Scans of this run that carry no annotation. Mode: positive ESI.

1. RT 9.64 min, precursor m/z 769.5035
m/z 146.9830 3, 164.0065 3, 184.0744 69, 185.0777 7, 195.0034 100, 196.0053 4, 341.3070 4, 575.5057 23, 576.5051 8, 577.5105 6, 597.4818 10, 598.4895 6, 599.5018 11, 600.5095 3, 601.5160 5, 625.5115 6, 626.5107 3, 627.5303 9, 629.5496 4, 766.5241 5, 766.5635 5, 769.5003 37.

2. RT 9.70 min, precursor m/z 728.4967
m/z 117.0917 2, 125.0012 2, 184.0261 2, 184.0737 100, 185.0776 5, 186.1254 1, 306.2804 2, 307.2888 1, 371.2391 2, 447.2985 1, 466.5362 2, 563.3649 2, 619.3908 1, 621.4172 2, 679.4575 1, 728.4976 51.

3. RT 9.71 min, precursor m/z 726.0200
m/z 117.0914 8, 175.1346 6, 184.0745 100, 215.1476 6, 233.1739 9, 306.2823 7, 313.2805 9, 314.2780 6, 361.2729 7, 389.2498 9, 447.2924 13, 466.5345 9, 505.3380 8, 563.3790 9, 602.4796 7, 621.4306 8.

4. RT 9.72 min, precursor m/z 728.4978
m/z 117.0934 3, 184.0341 2, 184.0738 100, 185.0749 4, 306.2779 6, 331.2170 2, 337.1042 2, 389.2446 3, 447.2966 2, 505.3333 2, 621.4260 2, 728.4971 70.

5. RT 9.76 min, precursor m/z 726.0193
m/z 157.1225 13, 175.1301 9, 184.0754 100, 313.2731 17, 337.1054 37, 338.1093 13, 389.2502 11, 466.5310 10, 722.4841 11.

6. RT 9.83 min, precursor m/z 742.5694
m/z 86.0979 2, 95.0856 1, 125.0010 2, 184.0738 100, 185.0769 5, 263.2354 1, 306.2806 11, 307.2817 2, 308.2950 4, 309.2968 1, 313.2775 1, 337.2732 3, 433.2345 2, 575.5013 6, 601.5173 3, 603.5359 14, 604.5417 4, 605.5506 4, 742.5683 8.

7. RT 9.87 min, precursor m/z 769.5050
m/z 86.0975 1, 104.1080 2, 164.0074 1, 184.0740 100, 185.0764 5, 186.0787 2, 195.0040 35, 196.0066 2, 239.2407 1, 341.3101 2, 575.5042 8, 576.5065 2, 577.5102 1, 597.4879 4, 598.4902 2, 599.5024 9, 600.5102 3, 601.5214 4, 603.5304 2, 615.5015 1, 625.5208 2, 627.5413 4, 628.5269 2, 629.5469 11, 630.5553 5, 631.5633 1, 633.5850 2, 766.5191 1, 769.4976 10.

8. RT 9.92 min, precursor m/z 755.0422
m/z 117.0928 1, 125.0005 2, 184.0738 100, 185.0784 4, 306.2736 1, 361.2723 2, 389.2471 2, 447.2867 1.

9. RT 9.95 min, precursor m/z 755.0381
m/z 86.0958 1, 117.0939 2, 125.0005 2, 184.0738 100, 185.0768 4, 186.0785 1, 361.2719 3, 389.2552 1, 494.5669 1, 505.3361 2, 563.3775 1.

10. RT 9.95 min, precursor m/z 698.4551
m/z 105.0701 6, 121.1034 5, 133.1009 6, 135.1164 5, 151.1477 4, 155.0103 8, 161.1360 5, 263.2363 10, 265.2557 5, 337.2787 9, 339.2903 26, 561.5391 4, 575.5089 11, 576.5057 9, 597.4879 9, 598.4894 6, 599.5033 34, 600.5043 13, 601.5168 26, 602.5191 8, 603.5288 8, 695.4728 8, 698.4492 100.

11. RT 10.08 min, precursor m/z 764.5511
m/z 108.0857 4, 117.0878 5, 137.1071 4, 146.9835 3, 175.1348 4, 184.0738 100, 185.0747 8, 186.0762 3, 195.0027 13, 233.1717 3, 339.2899 3, 457.2319 2, 575.5027 12, 576.5070 4, 577.5161 5, 599.5018 4, 600.5021 2, 624.5037 2, 627.5400 2, 628.5408 2, 629.5458 2, 705.4535 3, 705.4941 4, 761.5840 9, 762.6088 3, 764.5468 5.

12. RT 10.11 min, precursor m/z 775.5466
m/z 117.0914 7, 157.1025 3, 157.1244 5, 175.1330 9, 184.0733 100, 185.0768 12, 186.1247 5, 195.0034 6, 233.1777 4, 331.2101 3, 339.2904 3, 387.2352 2, 389.2497 6, 390.2569 2, 429.2936 3, 447.2949 11, 448.2944 4, 505.3409 10, 506.3374 3, 520.3428 11, 563.3759 9, 564.3784 4, 601.5246 9, 602.5233 6, 603.5386 3, 604.5419 3, 621.4175 6, 622.4373 3, 630.5474 3, 631.5589 2, 679.4647 8, 737.4937 6, 772.5217 3, 772.5861 4, 773.5269 3, 773.5864 2.

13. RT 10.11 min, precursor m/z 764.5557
m/z 108.0860 3, 115.0731 4, 117.0914 9, 137.1060 2, 146.9770 2, 157.1196 3, 166.1277 2, 175.1323 7, 184.0744 100, 185.0780 6, 186.0787 2, 195.0013 15, 233.1739 3, 313.2717 2, 337.2697 2, 457.2385 4, 575.4995 11, 576.5070 8, 577.5106 2, 599.5079 5, 627.5338 2, 705.4833 3, 706.4923 3, 761.5776 9, 762.5935 6, 764.5531 5.

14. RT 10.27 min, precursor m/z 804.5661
m/z 117.0908 8, 146.9829 8, 157.1039 5, 157.1231 5, 175.1310 5, 184.0748 100, 185.0733 4, 206.0169 3, 233.1798 7, 313.2005 4, 389.2488 6, 447.2898 8, 504.3314 3, 505.3346 12, 506.3454 4, 563.3743 5, 601.5193 3, 621.4147 9, 622.4330 3, 623.4956 7, 624.5016 4, 659.5936 8, 660.5998 20, 661.6046 8, 679.4556 7, 737.5060 3, 747.5022 5, 795.5540 4, 796.5613 3, 800.8643 3, 801.5466 7, 801.6892 14, 802.0500 8, 802.5438 5, 802.6853 6.

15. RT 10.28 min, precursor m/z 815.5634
m/z 117.0911 1, 124.9999 1, 157.1032 2, 175.1348 2, 184.0739 100, 185.0759 6, 186.0796 2, 186.1318 1, 215.1519 1, 233.1742 2, 337.0978 1, 389.2523 1, 447.2945 2, 505.3331 3, 563.3811 2, 621.4210 2, 622.4102 1, 679.4670 2, 737.5013 2, 795.5429 1, 796.5466 1, 811.5992 1, 815.5605 74.

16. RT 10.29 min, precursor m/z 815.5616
m/z 117.0930 3, 124.9987 1, 157.1058 1, 157.1223 1, 175.1384 2, 184.0740 100, 185.0770 7, 186.0817 1, 186.1189 1, 337.1081 4, 338.1056 1, 389.2589 2, 447.2913 3, 448.2971 1, 505.3310 4, 506.3347 1, 563.3743 3, 621.4256 1, 679.4565 2, 735.4919 1, 737.5066 2, 795.5295 1, 812.6120 2, 813.6009 1, 815.5593 78.

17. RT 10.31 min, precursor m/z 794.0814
m/z 87.0449 6, 108.0860 10, 115.0779 6, 117.0922 9, 137.1068 9, 146.9819 4, 157.1209 3, 164.0087 3, 175.1347 10, 184.0740 100, 185.0779 14, 186.0794 5, 192.0031 5, 195.0020 11, 233.1783 6, 313.2733 3, 655.5608 3, 790.6101 7, 791.1725 3, 791.4832 5, 791.5896 3, 792.4979 3.

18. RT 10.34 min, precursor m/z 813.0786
m/z 117.0907 1, 146.9819 4, 175.1332 2, 184.0736 100, 185.0764 6, 186.0807 2, 186.1246 1, 389.2448 1, 447.2907 3, 505.3339 2, 561.3801 1, 563.3801 2, 605.5558 1, 627.5273 2, 628.5400 1, 679.4466 2, 737.5110 2, 795.5478 1, 810.6011 7.

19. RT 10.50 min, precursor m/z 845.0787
m/z 115.0775 3, 117.0918 3, 157.1025 2, 175.1328 2, 184.0741 2, 186.1249 1, 215.1445 2, 233.1760 1, 331.2127 2, 389.2481 2, 447.2980 6, 505.3293 3, 506.3364 1, 563.3779 3, 564.3816 1, 621.4269 5, 679.4559 3, 737.4997 2, 791.5053 1, 795.5465 1, 796.5411 2, 843.5742 12, 845.0831 100.

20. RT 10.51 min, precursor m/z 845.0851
m/z 117.0877 1, 157.1053 2, 175.1323 3, 184.0712 1, 215.1448 2, 233.1781 1, 244.1647 2, 264.1859 1, 331.2136 1, 389.2532 4, 447.2924 3, 448.2931 2, 505.3305 3, 506.3449 1, 561.3656 1, 563.3780 5, 564.3617 2, 621.4247 4, 622.4290 1, 679.4629 2, 680.4470 1, 737.5007 3, 738.5071 1, 790.5249 2, 795.5526 2, 843.5601 7, 845.0822 100.

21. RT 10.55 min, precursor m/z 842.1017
m/z 117.0915 42, 175.1373 21, 184.0731 100, 186.1265 38, 233.1741 37, 291.2209 20, 313.2009 23, 389.2500 35, 447.2972 62, 503.3164 18, 505.3340 42, 563.3804 35, 564.3915 24, 621.4162 72, 679.4650 44, 680.4610 21, 737.5052 45, 738.5032 18, 795.5474 21, 796.5582 25, 838.0679 20, 838.5704 27.

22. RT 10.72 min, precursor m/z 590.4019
m/z 389.2476 4, 409.2728 4, 505.3371 5, 563.3670 4, 588.5504 6, 590.4003 100.

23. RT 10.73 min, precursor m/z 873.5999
m/z 117.0935 4, 157.1018 1, 175.1291 1, 186.1268 1, 197.1106 1, 203.0496 1, 215.1475 1, 233.1726 1, 272.0379 2, 291.2131 1, 389.2520 3, 447.3002 1, 505.3328 4, 563.3779 3, 564.3846 2, 575.5134 1, 619.4126 1, 621.4200 5, 622.4249 2, 677.4515 1, 679.4610 3, 680.4611 2, 737.5029 2, 738.5212 1, 795.5490 2, 796.5428 2, 853.5650 1, 871.1165 2, 871.5949 1, 871.7082 1, 873.6007 100.

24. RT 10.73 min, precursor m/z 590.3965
m/z 233.1723 4, 380.2445 4, 389.2529 4, 447.2962 6, 505.3333 5, 587.5524 7, 588.5436 4, 590.4005 100.

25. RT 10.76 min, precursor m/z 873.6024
m/z 117.0930 2, 152.0661 1, 157.1069 2, 157.1229 2, 175.1337 3, 186.1289 2, 215.1491 1, 254.0178 1, 273.1859 1, 302.2077 1, 313.2069 1, 389.2488 3, 390.2554 1, 429.2823 1, 447.2961 4, 448.2963 2, 505.3303 2, 563.3794 4, 577.5154 1, 621.4201 3, 679.4583 4, 680.4537 1, 737.5021 2, 738.5117 2, 795.5475 2, 853.5825 2, 871.1274 1, 873.6025 100.

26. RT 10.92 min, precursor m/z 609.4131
m/z 389.2421 3, 409.2677 2, 438.8009 3, 447.2907 5, 505.3324 3, 563.3707 4, 606.4363 2, 609.4114 100.

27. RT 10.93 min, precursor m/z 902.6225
m/z 115.0768 1, 117.0934 2, 157.1068 2, 175.1316 2, 186.1252 3, 206.1391 2, 331.2304 1, 389.2478 2, 447.2986 3, 505.3357 4, 506.3412 2, 561.3608 2, 563.3724 3, 564.3795 1, 621.4149 3, 622.4290 2, 677.4454 1, 679.4627 2, 680.4584 1, 737.5034 4, 795.5504 3, 796.5482 2, 843.8824 2, 853.5834 1, 873.1155 1, 900.6443 2, 902.6222 100.

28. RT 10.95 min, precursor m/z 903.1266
m/z 117.0895 3, 157.1023 1, 157.1199 2, 175.1350 3, 186.1248 2, 389.2503 2, 390.2538 1, 445.2902 1, 447.2896 2, 448.2892 1, 505.3378 3, 563.3762 3, 621.4191 2, 622.4239 2, 679.4580 3, 680.4736 1, 737.4910 2, 795.5384 3, 853.5754 2, 854.5879 2, 900.6479 2, 901.5959 3, 903.1235 100.

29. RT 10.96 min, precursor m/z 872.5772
m/z 229.1408 5, 475.2859 8, 649.4182 6, 707.4504 6, 869.7152 6, 872.5750 100.

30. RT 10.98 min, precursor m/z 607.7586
m/z 371.2425 44, 380.2524 50, 389.2497 49, 409.2661 51, 438.2897 74, 447.2936 62, 505.3249 58, 604.7422 100, 605.0776 56, 605.4006 57.

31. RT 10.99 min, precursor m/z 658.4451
m/z 389.2509 5, 438.2670 5, 655.5427 5, 658.4478 100.

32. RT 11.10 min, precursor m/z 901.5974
m/z 87.0472 3, 117.0900 2, 157.1228 3, 200.1226 4, 359.2047 2, 417.2457 4, 475.2908 5, 533.3306 6, 591.3726 6, 649.4161 4, 650.4185 2, 707.4530 5, 765.4999 5, 766.5037 4, 823.5481 3, 824.5562 2, 899.1180 5, 899.5996 2, 901.5966 100.

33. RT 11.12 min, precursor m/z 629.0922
m/z 115.0809 3, 121.0644 4, 371.2370 4, 389.2508 5, 447.3008 3, 505.3294 3, 563.3759 4, 621.4074 3, 629.0906 100.

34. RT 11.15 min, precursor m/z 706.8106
m/z 203.0532 7, 505.3251 6, 706.8063 100.

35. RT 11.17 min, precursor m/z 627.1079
m/z 117.0940 7, 121.0671 7, 186.1253 8, 233.1809 10, 322.2072 8, 331.2115 10, 371.2357 10, 380.2490 6, 389.2493 10, 409.2616 8, 438.2904 12, 438.7776 6, 447.2853 17, 467.3039 7, 467.8114 10, 505.3328 7, 506.3378 7, 542.0173 8, 560.0208 8, 563.3819 9, 621.4207 13, 623.0415 7, 623.3826 8, 624.0343 100, 624.3804 16, 625.0424 12, 625.3079 9, 625.3953 8.

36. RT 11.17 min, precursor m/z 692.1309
m/z 282.2784 7, 575.5109 11, 692.1346 100.

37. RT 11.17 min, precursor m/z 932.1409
m/z 117.0919 5, 186.1243 2, 215.1489 2, 273.1851 3, 389.2472 3, 447.2937 3, 505.3387 3, 563.3788 3, 621.4199 3, 679.4576 3, 737.5008 3, 738.4951 2, 795.5396 4, 853.5688 2, 911.6307 2, 930.6172 7, 932.1450 100.

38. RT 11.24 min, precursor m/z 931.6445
m/z 87.0449 3, 99.0826 2, 117.0932 3, 157.1228 2, 215.1487 2, 233.1734 2, 389.2514 2, 418.2506 2, 447.2873 3, 475.2935 2, 505.3382 2, 533.3307 3, 563.3810 4, 591.3754 3, 621.4207 2, 649.4133 4, 679.4716 3, 766.4914 3, 795.5471 2, 796.5391 3, 823.5359 2, 881.5853 4, 928.1392 3, 928.6520 4, 929.6811 2, 931.6353 100.

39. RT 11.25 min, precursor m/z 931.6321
m/z 87.0451 6, 99.0810 3, 117.0913 2, 157.1226 3, 177.1216 3, 186.1260 3, 417.2377 2, 447.2908 4, 475.2878 6, 533.3262 4, 563.3803 4, 591.3712 4, 649.4016 5, 679.4619 4, 738.4928 2, 765.5045 4, 795.5446 2, 823.5486 2, 824.5700 2, 853.5743 3, 928.6580 2, 929.1672 2, 929.6412 3, 931.6333 100.

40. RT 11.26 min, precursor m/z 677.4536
m/z 365.1338 5, 389.2561 4, 496.3350 5, 621.4175 5, 677.4593 100.

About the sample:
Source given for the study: food metagenome
MS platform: maXis
Preparation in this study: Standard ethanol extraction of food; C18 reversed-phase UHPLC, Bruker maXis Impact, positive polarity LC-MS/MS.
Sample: extract: ethanol; method: C18 RP-UHPLC, positive polarity, maXis Impact; material: food; food item: Wheat bread
Data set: GFOP - Food - Plate9 complex
